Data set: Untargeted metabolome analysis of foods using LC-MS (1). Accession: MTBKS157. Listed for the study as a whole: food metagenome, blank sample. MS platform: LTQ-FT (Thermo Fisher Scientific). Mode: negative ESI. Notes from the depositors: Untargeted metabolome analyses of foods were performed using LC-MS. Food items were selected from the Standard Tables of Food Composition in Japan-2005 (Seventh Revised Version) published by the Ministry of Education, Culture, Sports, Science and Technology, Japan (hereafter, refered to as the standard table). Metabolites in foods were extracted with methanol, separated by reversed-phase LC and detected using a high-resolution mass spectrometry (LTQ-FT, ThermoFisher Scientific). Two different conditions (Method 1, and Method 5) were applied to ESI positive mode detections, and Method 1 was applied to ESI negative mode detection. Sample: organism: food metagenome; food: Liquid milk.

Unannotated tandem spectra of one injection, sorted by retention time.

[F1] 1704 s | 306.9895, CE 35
288.981 52
278.234 26
270.995 999
260.920 99
245.090 25

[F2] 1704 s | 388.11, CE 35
371.086 62
370.111 539
360.803 44
357.976 73
350.088 73
343.897 61
342.070 999
341.056 334
330.126 281
324.334 100
316.214 76
306.038 86
270.042 76
265.224 49
238.087 77
179.112 111
162.039 449
161.031 444

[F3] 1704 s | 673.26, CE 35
655.320 999
638.013 32
637.072 155
625.427 84
575.298 40
544.242 190
526.304 154
509.316 28
490.281 61
429.237 21
399.393 34
398.330 61
281.183 42

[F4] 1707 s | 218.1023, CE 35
174.010 27
145.971 127
87.962 999

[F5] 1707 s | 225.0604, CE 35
207.061 148
181.081 440
179.028 999
165.053 62

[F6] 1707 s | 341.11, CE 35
322.889 652
312.783 999
311.253 187
305.030 445
296.918 791
295.879 614
294.865 800
281.890 178
280.089 244
269.182 788
247.057 551
224.976 271
204.835 96
179.007 838
176.932 150
161.206 120
130.872 164
112.944 161

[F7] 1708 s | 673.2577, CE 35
655.461 999
654.845 78
643.566 38
637.303 216
629.500 54
627.900 28
627.257 34
609.091 43
591.212 21
580.808 61
544.253 160
526.485 166
508.313 23
507.596 36
496.540 117
464.331 66
429.208 60
240.992 52

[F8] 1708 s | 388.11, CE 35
371.216 42
370.082 128
369.193 48
359.941 102
358.058 33
351.033 32
344.161 22
341.988 999
340.731 130
320.822 94
262.307 39
258.271 45
242.220 119
162.034 340
160.979 302

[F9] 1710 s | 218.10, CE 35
202.824 42
199.870 20
182.864 33
173.943 77
146.135 85
88.019 999

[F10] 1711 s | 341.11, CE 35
325.037 68
323.133 466
305.142 277
300.006 140
297.141 522
294.948 999
278.884 78
265.083 68
257.228 116
249.142 127
247.004 60
216.882 183
212.059 52
194.943 251
179.051 256
164.914 115
131.143 235
118.935 170

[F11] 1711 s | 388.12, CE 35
368.307 47
352.206 87
350.756 230
342.761 35
341.932 999
320.999 92
289.095 35
271.884 37
241.188 48
180.041 25
162.173 227
161.069 262

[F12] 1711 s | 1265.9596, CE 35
1246.737 313
1207.748 244
1192.809 913
1184.906 91
1106.039 999
1005.877 764
909.626 418
